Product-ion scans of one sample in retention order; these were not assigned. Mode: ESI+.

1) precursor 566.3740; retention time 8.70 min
566.3726 = 1000 / 564.4260 = 34 / 563.8921 = 245 / 563.4539 = 29 / 551.4066 = 32 / 545.4781 = 35 / 375.3044 = 32 / 369.0540 = 33 / 332.7433 = 36 / 327.3355 = 37 / 311.2948 = 120 / 301.2005 = 29 / 284.2874 = 30 / 282.2816 = 89 / 228.2046 = 52 / 227.2018 = 308 / 199.1529 = 27 / 157.1207 = 31 / 137.0380 = 28 / 133.0836 = 47 / 131.0769 = 34 / 85.1026 = 62

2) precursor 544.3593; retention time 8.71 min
544.3586 = 1000 / 542.3802 = 54 / 541.8878 = 44 / 541.4454 = 23 / 528.2043 = 24 / 510.3163 = 31 / 501.3022 = 35 / 486.3484 = 31 / 349.1932 = 28 / 302.6975 = 33 / 293.2135 = 25 / 291.2210 = 23 / 255.2368 = 74 / 228.2100 = 71 / 227.2005 = 327 / 215.1503 = 27 / 193.0914 = 35 / 190.9035 = 25 / 183.1744 = 54 / 131.0437 = 45 / 87.0508 = 37 / 81.0321 = 47

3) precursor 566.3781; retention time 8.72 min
566.3706 = 1000 / 564.4012 = 125 / 563.8926 = 181 / 560.2009 = 63 / 374.9666 = 56 / 327.3372 = 70 / 311.2911 = 133 / 310.3138 = 168 / 309.3278 = 82 / 282.2798 = 218 / 281.2967 = 67 / 265.2626 = 88 / 248.2052 = 54 / 228.2068 = 56 / 227.2022 = 562 / 199.1718 = 81 / 181.1587 = 58 / 175.1396 = 63 / 171.1405 = 63 / 131.0747 = 68 / 117.0600 = 51 / 87.0448 = 65

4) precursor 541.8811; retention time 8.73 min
525.3263 = 118 / 523.4518 = 134 / 496.3341 = 160 / 491.3981 = 118 / 482.0721 = 164 / 299.2557 = 118 / 283.2653 = 122 / 282.2804 = 363 / 270.2909 = 153 / 263.1618 = 122 / 261.1862 = 214 / 260.2009 = 126 / 255.2318 = 187 / 253.1913 = 160 / 228.2044 = 172 / 227.1982 = 1000 / 225.1657 = 137 / 199.1701 = 168 / 186.1192 = 195 / 175.1349 = 221 / 165.0909 = 237 / 133.0859 = 156

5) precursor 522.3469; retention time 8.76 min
522.3458 = 1000 / 520.5802 = 56 / 520.4753 = 39 / 520.3361 = 43 / 519.3859 = 39 / 519.2992 = 43 / 519.2502 = 39 / 461.3659 = 95 / 347.1393 = 37 / 305.2496 = 62 / 299.0631 = 66 / 265.1616 = 60 / 241.1476 = 45 / 228.2041 = 43 / 227.2041 = 455 / 200.1744 = 51 / 190.9069 = 54 / 184.0732 = 51 / 173.1529 = 47 / 157.9526 = 68 / 89.0531 = 68 / 87.0423 = 37

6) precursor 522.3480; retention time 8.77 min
522.3439 = 1000 / 520.5811 = 234 / 519.4620 = 82 / 505.4727 = 96 / 503.3843 = 89 / 426.4974 = 175 / 415.3362 = 76 / 355.2599 = 100 / 331.2007 = 127 / 298.3439 = 72 / 282.1011 = 82 / 270.3212 = 158 / 228.2055 = 86 / 227.2022 = 275 / 199.1676 = 72 / 191.1280 = 82 / 174.1347 = 86 / 171.1437 = 69 / 169.0530 = 106 / 133.0836 = 144 / 98.9865 = 82 / 87.0441 = 65

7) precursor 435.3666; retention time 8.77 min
433.2986 = 73 / 267.1756 = 101 / 116.9945 = 113 / 98.9850 = 1000 / 85.1010 = 42

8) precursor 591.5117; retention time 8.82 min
589.4774 = 91 / 588.5131 = 83 / 575.5040 = 98 / 574.4959 = 493 / 573.4853 = 1000 / 442.3356 = 100 / 407.3011 = 79 / 363.2552 = 85 / 327.3499 = 94 / 311.2745 = 96 / 310.3134 = 214 / 295.2255 = 100 / 279.2295 = 156 / 270.7162 = 79 / 233.1732 = 102 / 131.0999 = 89 / 130.0871 = 181 / 117.0919 = 212 / 117.0563 = 108 / 115.1145 = 94 / 87.0443 = 87 / 86.0585 = 148

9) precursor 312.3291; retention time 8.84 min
312.3271 = 1000 / 310.2911 = 62 / 270.2888 = 62 / 268.2925 = 101 / 266.2929 = 97 / 241.2012 = 90 / 237.1113 = 83 / 134.1010 = 73 / 100.1126 = 94 / 83.0831 = 90 / 75.0629 = 56

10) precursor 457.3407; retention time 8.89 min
457.3457 = 1000 / 455.4247 = 54 / 455.3531 = 39 / 453.2402 = 45 / 412.2761 = 47 / 263.1318 = 51 / 200.2076 = 69 / 190.8964 = 69 / 165.0915 = 43 / 123.1161 = 60 / 113.0957 = 54 / 109.0999 = 38

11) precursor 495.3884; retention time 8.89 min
493.5321 = 91 / 493.4764 = 50 / 457.3406 = 130 / 435.3585 = 206 / 435.3175 = 45 / 409.3480 = 50 / 268.1717 = 147 / 267.1768 = 78 / 186.2122 = 58 / 175.1310 = 48 / 116.9956 = 149 / 98.9839 = 1000

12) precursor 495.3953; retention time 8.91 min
493.5398 = 73 / 493.3794 = 49 / 493.2261 = 54 / 492.3581 = 45 / 489.4556 = 47 / 478.4653 = 42 / 457.3392 = 105 / 436.3604 = 84 / 435.3626 = 319 / 295.2475 = 84 / 272.2093 = 45 / 268.1771 = 89 / 267.1708 = 47 / 255.2314 = 49 / 188.9093 = 59 / 185.1312 = 68 / 173.1342 = 52 / 133.0742 = 108 / 98.9850 = 1000 / 97.1009 = 45

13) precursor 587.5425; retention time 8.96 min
587.5485 = 1000 / 585.4987 = 195 / 585.3904 = 160 / 573.4792 = 131 / 555.5001 = 131 / 550.5319 = 78 / 469.2826 = 72 / 349.3547 = 99 / 312.1988 = 75 / 311.2783 = 80 / 266.2892 = 75 / 247.2128 = 80 / 217.1538 = 83 / 207.0979 = 83 / 206.9756 = 83 / 205.1085 = 75 / 175.1312 = 91 / 151.1154 = 86 / 135.1220 = 83 / 117.0923 = 91 / 101.0625 = 78 / 81.0285 = 72

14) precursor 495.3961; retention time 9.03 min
478.4627 = 51 / 460.4203 = 41 / 436.3629 = 104 / 435.3596 = 237 / 297.1941 = 44 / 268.1614 = 41 / 267.1739 = 225 / 255.2268 = 41 / 177.1725 = 56 / 99.1149 = 45 / 98.9849 = 1000

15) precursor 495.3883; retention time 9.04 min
477.4790 = 44 / 457.3466 = 118 / 436.3677 = 76 / 435.3558 = 123 / 285.6855 = 40 / 279.2883 = 40 / 268.1790 = 43 / 267.1736 = 51 / 263.1127 = 40 / 173.0056 = 42 / 160.1177 = 50 / 143.0653 = 48 / 129.1038 = 44 / 121.0239 = 53 / 116.9966 = 87 / 98.9841 = 1000 / 85.1031 = 47

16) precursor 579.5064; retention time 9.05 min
579.5054 = 179 / 577.4730 = 209 / 562.5074 = 158 / 561.4873 = 391 / 560.4657 = 258 / 559.4722 = 1000 / 543.4789 = 251 / 541.4651 = 148 / 477.3969 = 188 / 407.3966 = 188 / 405.3727 = 173 / 324.2914 = 167 / 283.2676 = 164 / 282.2521 = 155 / 279.2348 = 267 / 266.2221 = 182 / 255.2239 = 161 / 237.1836 = 230 / 227.1987 = 279 / 215.1575 = 170 / 209.1469 = 227 / 97.1028 = 155

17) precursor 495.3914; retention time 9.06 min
493.5537 = 49 / 493.3988 = 46 / 493.3091 = 41 / 493.2154 = 104 / 492.5119 = 78 / 478.4552 = 44 / 457.3433 = 197 / 435.3534 = 184 / 435.3051 = 75 / 267.1710 = 94 / 266.7145 = 46 / 239.2413 = 59 / 228.2429 = 41 / 187.0366 = 88 / 181.0833 = 49 / 171.0105 = 52 / 168.1223 = 52 / 125.1336 = 46 / 116.9932 = 102 / 98.9849 = 1000 / 87.0451 = 73

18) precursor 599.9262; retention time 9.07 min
599.9196 = 1000 / 597.4331 = 160 / 596.8903 = 116 / 596.5222 = 113 / 591.4118 = 116 / 555.4170 = 132 / 437.4811 = 122 / 372.0900 = 119 / 314.1958 = 107 / 294.2400 = 141 / 256.2393 = 301 / 255.2329 = 940 / 233.1709 = 129 / 228.2049 = 313 / 227.2046 = 652 / 218.8934 = 107 / 183.2123 = 179 / 183.1765 = 132 / 166.0958 = 113 / 145.0978 = 147 / 133.0858 = 241 / 101.0607 = 138

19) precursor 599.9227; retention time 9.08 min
599.9257 = 753 / 598.3738 = 107 / 597.4363 = 305 / 327.2273 = 85 / 301.1898 = 113 / 267.1310 = 88 / 256.2338 = 146 / 255.2331 = 942 / 254.1361 = 85 / 242.2884 = 118 / 236.1574 = 85 / 228.2040 = 162 / 227.2010 = 1000 / 188.0841 = 110 / 181.0923 = 93 / 175.1399 = 129 / 166.0971 = 93 / 133.0832 = 143 / 124.0923 = 88 / 91.0574 = 91 / 87.0445 = 220

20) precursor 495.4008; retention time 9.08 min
493.5490 = 50 / 493.4777 = 54 / 493.2219 = 45 / 478.4676 = 64 / 458.3495 = 41 / 457.3441 = 63 / 436.3621 = 76 / 435.3572 = 276 / 267.1715 = 53 / 170.2056 = 49 / 98.9847 = 1000 / 85.1029 = 45

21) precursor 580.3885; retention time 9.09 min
580.3877 = 1000 / 577.9025 = 106 / 577.4722 = 121 / 577.3934 = 88 / 562.4907 = 115 / 561.4925 = 351 / 560.4781 = 144 / 559.4688 = 251 / 541.4605 = 107 / 463.3900 = 96 / 293.2502 = 84 / 282.3034 = 104 / 281.2516 = 129 / 279.2368 = 90 / 255.2316 = 334 / 227.2050 = 226 / 186.1249 = 92 / 175.1306 = 92 / 171.1409 = 84 / 117.0923 = 165 / 101.0609 = 125 / 85.1043 = 92

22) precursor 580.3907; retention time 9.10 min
580.3873 = 1000 / 578.4045 = 70 / 577.9276 = 95 / 577.8917 = 66 / 565.1451 = 62 / 562.4944 = 77 / 561.4911 = 308 / 560.4777 = 185 / 559.4734 = 348 / 523.4492 = 70 / 477.3961 = 76 / 361.2934 = 59 / 338.3049 = 63 / 279.2312 = 92 / 266.2224 = 77 / 255.2336 = 411 / 255.1931 = 69 / 233.1765 = 129 / 227.2063 = 274 / 186.1258 = 63 / 117.0914 = 112 / 95.0869 = 80

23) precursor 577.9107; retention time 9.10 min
577.9124 = 1000 / 575.4671 = 540 / 575.3775 = 450 / 561.4930 = 735 / 560.4825 = 228 / 559.4685 = 444 / 543.4817 = 233 / 477.3839 = 233 / 377.2093 = 233 / 311.2892 = 259 / 296.2643 = 312 / 293.2485 = 249 / 283.2684 = 381 / 282.2836 = 328 / 279.2298 = 333 / 263.2310 = 228 / 255.2292 = 884 / 233.1766 = 487 / 227.2027 = 683 / 117.0904 = 534 / 87.0481 = 323 / 81.0310 = 460

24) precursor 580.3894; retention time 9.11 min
580.3911 = 1000 / 578.4135 = 72 / 577.9145 = 196 / 577.5214 = 50 / 562.4935 = 120 / 561.4916 = 91 / 560.4801 = 86 / 559.4679 = 157 / 463.3864 = 65 / 401.3445 = 43 / 349.2572 = 51 / 324.2957 = 60 / 281.2978 = 51 / 256.2374 = 42 / 255.2309 = 207 / 251.1246 = 42 / 228.1533 = 53 / 227.2042 = 290 / 188.0999 = 46 / 175.1463 = 52 / 117.0937 = 128 / 96.0901 = 52

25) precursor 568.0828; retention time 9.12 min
566.5699 = 306 / 565.5672 = 943 / 328.3388 = 55 / 327.3380 = 103 / 311.3129 = 252 / 310.3115 = 849 / 309.3273 = 200 / 300.3089 = 84 / 299.3050 = 222 / 284.2907 = 46 / 283.2821 = 220 / 282.2800 = 1000 / 281.2943 = 104 / 255.2313 = 57 / 175.1404 = 43 / 117.0888 = 65

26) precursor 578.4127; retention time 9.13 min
578.4166 = 657 / 575.3786 = 551 / 561.4935 = 593 / 559.4797 = 222 / 541.4591 = 269 / 522.4474 = 250 / 477.3987 = 218 / 462.3749 = 259 / 405.3717 = 199 / 315.2671 = 204 / 282.2787 = 352 / 255.2341 = 1000 / 233.1807 = 380 / 228.1999 = 301 / 227.2003 = 690 / 210.8371 = 204 / 186.1442 = 269 / 186.1232 = 435 / 175.1301 = 519 / 146.1156 = 352 / 117.0900 = 741 / 81.0308 = 287

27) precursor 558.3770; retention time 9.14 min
558.3768 = 934 / 556.3982 = 276 / 542.4922 = 387 / 510.3754 = 148 / 426.3805 = 136 / 414.3910 = 136 / 392.2140 = 140 / 387.3257 = 259 / 366.2667 = 189 / 333.2913 = 140 / 314.2951 = 136 / 299.2499 = 243 / 279.2298 = 140 / 268.9863 = 132 / 264.2697 = 695 / 261.1883 = 350 / 256.2342 = 144 / 255.2279 = 276 / 185.1160 = 185 / 124.0871 = 1000 / 119.0886 = 276 / 95.0859 = 358

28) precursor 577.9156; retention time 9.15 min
576.3525 = 211 / 575.4133 = 229 / 575.3700 = 303 / 561.4838 = 454 / 559.4720 = 628 / 460.4242 = 211 / 339.3387 = 261 / 310.1250 = 234 / 282.2742 = 280 / 257.0079 = 248 / 255.2402 = 339 / 244.1710 = 284 / 233.1745 = 546 / 227.1965 = 500 / 215.1496 = 404 / 211.2079 = 266 / 186.1231 = 908 / 176.0931 = 225 / 175.1358 = 1000 / 117.0902 = 711 / 111.1162 = 293 / 81.0299 = 399

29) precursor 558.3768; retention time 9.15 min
558.3719 = 1000 / 556.3805 = 86 / 555.9010 = 127 / 555.8642 = 60 / 555.4337 = 131 / 543.4813 = 93 / 542.4869 = 114 / 515.3201 = 67 / 503.3362 = 76 / 302.2058 = 61 / 291.2421 = 58 / 264.2689 = 188 / 255.2329 = 108 / 249.1208 = 64 / 227.1981 = 89 / 203.1257 = 57 / 177.1702 = 55 / 175.1385 = 64 / 124.0878 = 260 / 116.9995 = 64 / 90.0628 = 55 / 87.0432 = 86

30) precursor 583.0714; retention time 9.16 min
581.5350 = 189 / 581.4470 = 308 / 581.3837 = 154 / 580.8859 = 1000 / 580.5696 = 215 / 580.4700 = 128 / 580.3913 = 926 / 562.5207 = 369 / 562.4844 = 173 / 313.2972 = 144 / 302.2072 = 176 / 300.2834 = 244 / 283.2643 = 141 / 281.2940 = 154 / 267.1799 = 128 / 253.2040 = 151 / 244.1642 = 131 / 233.1754 = 228 / 215.1418 = 192 / 186.1266 = 135 / 175.1368 = 263 / 117.0935 = 420

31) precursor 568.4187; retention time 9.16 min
566.5692 = 365 / 565.5679 = 1000 / 328.3393 = 84 / 327.3402 = 175 / 311.3140 = 175 / 310.3105 = 669 / 309.3259 = 92 / 300.3183 = 45 / 299.3091 = 235 / 283.2827 = 249 / 282.2813 = 969 / 281.2987 = 160 / 175.1341 = 180 / 117.0907 = 109

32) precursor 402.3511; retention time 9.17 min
402.3510 = 1000 / 400.3494 = 50 / 400.2822 = 134 / 400.2409 = 74 / 384.3611 = 63 / 374.3209 = 69 / 359.1414 = 76 / 352.7990 = 63 / 316.7067 = 40 / 311.2973 = 53 / 273.1438 = 67 / 205.1616 = 53 / 192.1140 = 53 / 190.8918 = 44 / 177.0921 = 172 / 163.0734 = 76 / 150.0687 = 59 / 137.0593 = 99 / 132.0877 = 46

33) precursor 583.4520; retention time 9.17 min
583.4553 = 1000 / 581.5109 = 95 / 581.4022 = 206 / 580.8882 = 284 / 580.5447 = 185 / 580.3914 = 339 / 562.5132 = 88 / 562.4824 = 100 / 505.3170 = 85 / 389.2444 = 168 / 318.3051 = 161 / 310.3123 = 92 / 283.2653 = 180 / 247.8289 = 90 / 233.1730 = 126 / 219.1270 = 88 / 199.1754 = 92 / 186.1289 = 137 / 185.0273 = 92 / 175.1342 = 322 / 117.0892 = 133 / 98.9897 = 100

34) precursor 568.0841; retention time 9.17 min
566.5724 = 389 / 565.5668 = 919 / 328.3455 = 105 / 327.3441 = 147 / 312.3328 = 45 / 311.3151 = 201 / 310.3120 = 826 / 309.3203 = 55 / 300.3065 = 83 / 299.3029 = 329 / 283.2840 = 262 / 282.2792 = 1000 / 281.2960 = 241 / 255.2315 = 43 / 233.1753 = 43 / 227.1984 = 55 / 175.1325 = 45 / 117.0966 = 60 / 108.0854 = 61

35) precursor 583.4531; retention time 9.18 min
583.4567 = 1000 / 581.5421 = 70 / 581.4502 = 143 / 581.4030 = 67 / 581.2790 = 46 / 580.8944 = 71 / 580.5305 = 88 / 580.4360 = 48 / 580.3870 = 154 / 580.2475 = 49 / 562.5364 = 51 / 562.4985 = 47 / 542.4183 = 40 / 507.3438 = 39 / 371.2405 = 50 / 274.1941 = 63 / 223.1446 = 35 / 215.1464 = 114 / 206.1315 = 39 / 175.1333 = 43 / 117.0902 = 78 / 81.0322 = 87

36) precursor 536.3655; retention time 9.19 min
536.3642 = 858 / 534.3639 = 107 / 533.3918 = 125 / 437.2353 = 100 / 366.1892 = 93 / 357.0693 = 107 / 355.0773 = 225 / 299.3189 = 190 / 282.2793 = 1000 / 281.2970 = 225 / 256.2648 = 93 / 237.2189 = 93 / 227.2004 = 204 / 224.0712 = 125 / 199.9113 = 93 / 198.9066 = 128 / 193.1178 = 97 / 185.1528 = 97 / 154.1285 = 118 / 123.1189 = 118 / 105.0019 = 111 / 89.0617 = 121

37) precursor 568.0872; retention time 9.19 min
566.5710 = 316 / 565.5677 = 867 / 565.3361 = 42 / 328.3365 = 49 / 327.3358 = 266 / 311.3172 = 245 / 310.3108 = 979 / 309.3238 = 85 / 300.3074 = 45 / 299.3034 = 176 / 284.2909 = 61 / 283.2816 = 136 / 282.2814 = 1000 / 281.2950 = 132 / 175.1325 = 73 / 166.1283 = 42 / 146.1125 = 59 / 117.0907 = 87 / 87.0439 = 41

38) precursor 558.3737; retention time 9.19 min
558.3705 = 1000 / 556.5062 = 155 / 556.4236 = 189 / 556.3688 = 167 / 555.4232 = 142 / 523.4524 = 335 / 415.0226 = 159 / 367.3548 = 249 / 363.1566 = 129 / 321.9918 = 146 / 319.2584 = 167 / 227.2031 = 133 / 204.1902 = 137 / 203.1891 = 185 / 203.1300 = 133 / 175.1314 = 318 / 173.1199 = 215 / 171.1178 = 155 / 124.0874 = 961 / 123.1191 = 283 / 119.0884 = 142 / 87.0459 = 137

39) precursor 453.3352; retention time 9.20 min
453.3292 = 1000 / 450.7749 = 95 / 435.3669 = 95 / 435.3014 = 74 / 432.3489 = 52 / 415.3239 = 89 / 409.2068 = 58 / 407.3078 = 71 / 402.0346 = 98 / 393.2321 = 83 / 302.8289 = 77 / 267.1725 = 80 / 221.1354 = 58 / 205.0497 = 68 / 188.0389 = 141 / 187.0384 = 542 / 121.1026 = 71 / 98.9861 = 499 / 87.0440 = 111

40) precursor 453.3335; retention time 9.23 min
453.3312 = 1000 / 439.4543 = 100 / 438.8474 = 119 / 437.3670 = 103 / 435.3662 = 238 / 435.2971 = 80 / 397.2851 = 80 / 397.1852 = 93 / 299.1470 = 68 / 291.1413 = 87 / 288.1886 = 87 / 285.1819 = 148 / 284.8162 = 148 / 283.2604 = 87 / 268.1814 = 96 / 253.1310 = 93 / 205.1087 = 87 / 205.0488 = 122 / 188.0437 = 68 / 187.0365 = 903 / 116.9951 = 154 / 98.9844 = 505

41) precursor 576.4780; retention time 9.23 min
574.4971 = 188 / 573.4871 = 321 / 573.3508 = 229 / 561.4883 = 140 / 559.4837 = 140 / 556.4764 = 94 / 305.2715 = 97 / 283.2870 = 97 / 282.2726 = 94 / 281.2537 = 203 / 256.1813 = 104 / 255.2074 = 109 / 244.1629 = 121 / 233.1710 = 174 / 229.1564 = 128 / 228.2040 = 97 / 227.2017 = 1000 / 186.1251 = 172 / 175.1318 = 217 / 117.0902 = 316 / 99.0824 = 101 / 81.0711 = 99

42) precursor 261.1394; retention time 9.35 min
256.8819 = 1000 / 155.0724 = 1000 / 129.0518 = 680

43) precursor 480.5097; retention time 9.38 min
480.5168 = 1000 / 478.4852 = 30 / 478.1948 = 30 / 466.1033 = 33 / 462.9159 = 24 / 438.3815 = 36 / 412.7409 = 33 / 332.2092 = 34 / 282.0800 = 24 / 270.1368 = 27 / 267.2690 = 45 / 257.2675 = 40 / 257.2393 = 34 / 256.2655 = 121 / 228.2316 = 58 / 226.2138 = 34 / 225.0047 = 40 / 211.9332 = 39 / 203.1263 = 24 / 116.9930 = 27 / 98.9857 = 40 / 87.0459 = 46

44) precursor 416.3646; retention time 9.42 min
416.3668 = 1000 / 414.2970 = 77 / 360.2490 = 35 / 359.2998 = 43 / 341.2816 = 33 / 207.1392 = 34 / 205.1309 = 38 / 192.1062 = 65 / 191.1120 = 161 / 180.8554 = 51 / 177.0943 = 71 / 176.0856 = 72 / 163.0755 = 47 / 161.0920 = 34 / 152.0842 = 108 / 151.0756 = 510 / 150.0668 = 234 / 145.1035 = 38 / 111.1134 = 39 / 91.0392 = 35 / 86.1072 = 36 / 83.0831 = 38

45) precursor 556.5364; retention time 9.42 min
556.5320 = 1000 / 554.8284 = 94 / 554.5040 = 232 / 554.4454 = 126 / 554.3437 = 132 / 539.5186 = 279 / 538.5248 = 760 / 536.5058 = 224 / 520.5090 = 128 / 308.2957 = 94 / 302.3033 = 108 / 271.2838 = 89 / 267.2834 = 136 / 266.2864 = 195 / 254.2822 = 124 / 254.2530 = 177 / 253.2198 = 161 / 240.2678 = 96 / 219.2103 = 104 / 185.1496 = 83 / 124.0896 = 154 / 87.0450 = 87

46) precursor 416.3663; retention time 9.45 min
416.3641 = 1000 / 414.3055 = 56 / 401.2123 = 34 / 373.3245 = 33 / 222.0744 = 36 / 215.1795 = 42 / 192.1089 = 75 / 191.1064 = 56 / 190.9021 = 55 / 177.0942 = 92 / 173.1366 = 34 / 165.0901 = 39 / 152.0835 = 130 / 151.0766 = 654 / 151.0556 = 47 / 150.0708 = 97 / 121.1029 = 37 / 113.1337 = 34 / 93.0689 = 50 / 90.9795 = 39 / 80.9517 = 45 / 76.0431 = 53

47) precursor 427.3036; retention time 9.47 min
427.3040 = 1000 / 425.2912 = 70 / 425.2387 = 146 / 414.3530 = 73 / 409.3978 = 60 / 408.4267 = 49 / 401.3153 = 55 / 355.2763 = 112 / 303.2159 = 57 / 261.1845 = 75 / 203.1070 = 70 / 175.1149 = 96 / 173.1359 = 68 / 165.0943 = 288 / 162.0643 = 68 / 151.0683 = 55 / 151.0068 = 49 / 143.0823 = 86 / 137.0987 = 70 / 109.1035 = 75 / 85.1059 = 127 / 85.0629 = 81

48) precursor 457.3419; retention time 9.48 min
457.3462 = 1000 / 455.3524 = 82 / 454.3307 = 48 / 415.2832 = 62 / 335.0945 = 96 / 289.1516 = 263 / 227.1242 = 74 / 187.0302 = 68 / 175.1511 = 94 / 139.0030 = 91 / 137.0098 = 68 / 121.0122 = 102 / 97.0997 = 91

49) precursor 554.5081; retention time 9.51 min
551.6348 = 92 / 551.3644 = 96 / 537.4955 = 89 / 536.5021 = 579 / 518.4967 = 162 / 506.5042 = 96 / 313.2592 = 101 / 312.2550 = 194 / 282.2869 = 108 / 281.2656 = 78 / 265.2777 = 295 / 264.2721 = 1000 / 252.2817 = 110 / 238.2421 = 76 / 237.2206 = 108 / 225.0363 = 89 / 219.2153 = 126 / 203.1251 = 185 / 175.1481 = 101 / 124.0857 = 252 / 87.0429 = 82 / 76.0403 = 78

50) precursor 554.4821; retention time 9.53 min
539.5295 = 90 / 538.5179 = 128 / 537.5106 = 253 / 536.5051 = 532 / 518.4916 = 90 / 494.2813 = 96 / 330.2702 = 136 / 313.2479 = 162 / 312.2582 = 269 / 301.2846 = 152 / 300.2922 = 194 / 284.2964 = 210 / 282.2786 = 213 / 272.2626 = 80 / 265.2678 = 117 / 264.2699 = 1000 / 251.2560 = 90 / 227.2016 = 186 / 227.0280 = 109 / 196.2097 = 90 / 133.0876 = 96 / 124.0842 = 112

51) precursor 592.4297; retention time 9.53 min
592.4290 = 889 / 590.5477 = 540 / 590.4852 = 889 / 590.3549 = 556 / 589.8926 = 508 / 589.5491 = 635 / 573.5381 = 524 / 409.3184 = 635 / 401.2381 = 587 / 328.3383 = 587 / 327.3529 = 667 / 311.3018 = 905 / 310.3195 = 953 / 283.2659 = 905 / 255.2358 = 1000 / 228.2043 = 556 / 197.1158 = 572 / 165.1676 = 857 / 101.0632 = 619 / 94.8885 = 572 / 89.0591 = 524 / 87.0441 = 492

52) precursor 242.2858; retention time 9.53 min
242.2862 = 1000 / 185.0847 = 30 / 138.0926 = 33 / 111.0819 = 35 / 86.1060 = 82 / 85.1055 = 134

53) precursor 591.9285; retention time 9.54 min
590.3549 = 737 / 589.4457 = 614 / 588.5547 = 772 / 587.8539 = 877 / 576.1502 = 667 / 553.7415 = 614 / 522.9465 = 544 / 457.3792 = 667 / 438.3577 = 544 / 311.3009 = 632 / 309.3284 = 561 / 283.2597 = 913 / 267.9986 = 614 / 257.1973 = 544 / 255.2293 = 1000 / 254.0994 = 649 / 228.2021 = 597 / 227.1898 = 842 / 212.9247 = 737 / 187.1538 = 561 / 186.1222 = 561 / 118.0963 = 544

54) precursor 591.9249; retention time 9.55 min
591.9253 = 802 / 590.3792 = 264 / 589.9476 = 151 / 589.5287 = 126 / 589.4107 = 296 / 589.3447 = 242 / 589.0329 = 252 / 588.5519 = 248 / 588.3976 = 135 / 571.5242 = 167 / 555.4369 = 151 / 311.2931 = 123 / 310.3126 = 258 / 283.2662 = 651 / 255.2351 = 186 / 227.1999 = 1000 / 160.0977 = 138 / 119.0889 = 148 / 117.0955 = 283 / 89.0612 = 217 / 87.0482 = 132 / 85.0996 = 116

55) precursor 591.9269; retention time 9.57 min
589.9468 = 208 / 589.4512 = 174 / 589.3464 = 191 / 584.9279 = 157 / 575.5049 = 320 / 553.2324 = 213 / 501.0092 = 180 / 492.3228 = 157 / 404.8036 = 208 / 310.3089 = 343 / 309.3285 = 253 / 300.0644 = 169 / 291.2173 = 185 / 285.0071 = 163 / 283.2657 = 343 / 279.6965 = 219 / 256.2412 = 163 / 240.2410 = 197 / 227.2051 = 1000 / 177.1328 = 202 / 171.1411 = 169 / 161.1203 = 191

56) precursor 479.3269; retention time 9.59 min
479.3237 = 722 / 465.3875 = 68 / 460.3227 = 75 / 436.3620 = 143 / 435.3596 = 351 / 434.0994 = 75 / 433.8075 = 68 / 406.7314 = 53 / 397.3351 = 57 / 311.2984 = 61 / 268.1696 = 83 / 267.1728 = 149 / 256.2654 = 107 / 228.2424 = 94 / 219.1392 = 68 / 182.1664 = 70 / 172.1721 = 53 / 133.0800 = 66 / 124.9410 = 81 / 116.9938 = 118 / 98.9851 = 1000 / 87.0438 = 145

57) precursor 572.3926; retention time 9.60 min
572.3925 = 1000 / 570.8914 = 98 / 570.5573 = 320 / 570.4853 = 239 / 570.4207 = 118 / 569.5172 = 156 / 569.3160 = 305 / 552.5394 = 259 / 552.4044 = 98 / 534.5168 = 104 / 284.3022 = 121 / 284.2649 = 112 / 279.2325 = 133 / 266.2877 = 173 / 255.2309 = 101 / 254.2227 = 92 / 228.1970 = 104 / 227.2034 = 225 / 137.1374 = 121 / 134.0882 = 104 / 131.0856 = 92 / 111.1201 = 92

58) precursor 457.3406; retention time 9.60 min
457.3467 = 1000 / 455.3554 = 52 / 417.3128 = 58 / 364.7910 = 50 / 328.9606 = 30 / 289.1499 = 43 / 120.9705 = 49

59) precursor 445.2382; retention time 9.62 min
445.2416 = 1000 / 443.3391 = 402 / 443.3069 = 335 / 442.4539 = 49 / 441.7000 = 66 / 429.3682 = 59 / 401.2531 = 66 / 399.2302 = 304 / 398.2185 = 46 / 341.1975 = 77 / 204.1334 = 56 / 165.0909 = 49 / 154.0766 = 87 / 136.0377 = 43 / 115.0183 = 74 / 114.1434 = 66

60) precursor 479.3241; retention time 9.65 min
479.3235 = 756 / 476.2985 = 82 / 436.3697 = 101 / 435.3497 = 99 / 405.1925 = 49 / 360.0959 = 74 / 348.8217 = 53 / 313.3068 = 47 / 311.2979 = 41 / 285.2913 = 45 / 284.1725 = 45 / 268.1777 = 53 / 267.1749 = 107 / 256.2622 = 43 / 228.2336 = 82 / 169.1961 = 45 / 135.0994 = 49 / 124.9397 = 47 / 116.9969 = 115 / 98.9849 = 1000 / 89.0624 = 49 / 86.0981 = 55

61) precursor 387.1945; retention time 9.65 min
387.1977 = 1000 / 385.2891 = 171 / 385.2584 = 270 / 385.1781 = 80 / 371.2335 = 61 / 342.1949 = 63 / 341.1710 = 42 / 295.1811 = 50 / 283.1588 = 44 / 283.0691 = 80 / 256.1544 = 38 / 206.1685 = 48 / 199.0947 = 44 / 186.8827 = 46 / 137.1321 = 65

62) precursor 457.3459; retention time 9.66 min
457.3450 = 1000 / 455.2371 = 38 / 439.3690 = 51 / 411.2629 = 45 / 384.9275 = 40 / 212.1545 = 64 / 187.0334 = 38 / 148.0937 = 64 / 118.9750 = 62 / 98.9835 = 64

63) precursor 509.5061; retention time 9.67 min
509.5089 = 1000 / 507.3289 = 133 / 506.5237 = 70 / 489.8454 = 64 / 408.7863 = 56 / 337.1529 = 74 / 299.3020 = 68 / 284.1586 = 78 / 283.2799 = 197 / 283.1718 = 86 / 282.2826 = 361 / 281.3129 = 52 / 271.2733 = 68 / 256.2554 = 133 / 255.2461 = 92 / 254.2476 = 673 / 253.2606 = 92 / 251.0445 = 56 / 242.0207 = 62 / 226.2142 = 100 / 177.1099 = 52 / 78.9766 = 52

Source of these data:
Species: Homo sapiens
Mass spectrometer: maXis impact HD
Method: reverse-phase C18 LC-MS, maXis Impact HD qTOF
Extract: 90% ethanol-water
Material: stool (fecal swab)
Title: American Gut Phase 1 - Metabolomics
Repository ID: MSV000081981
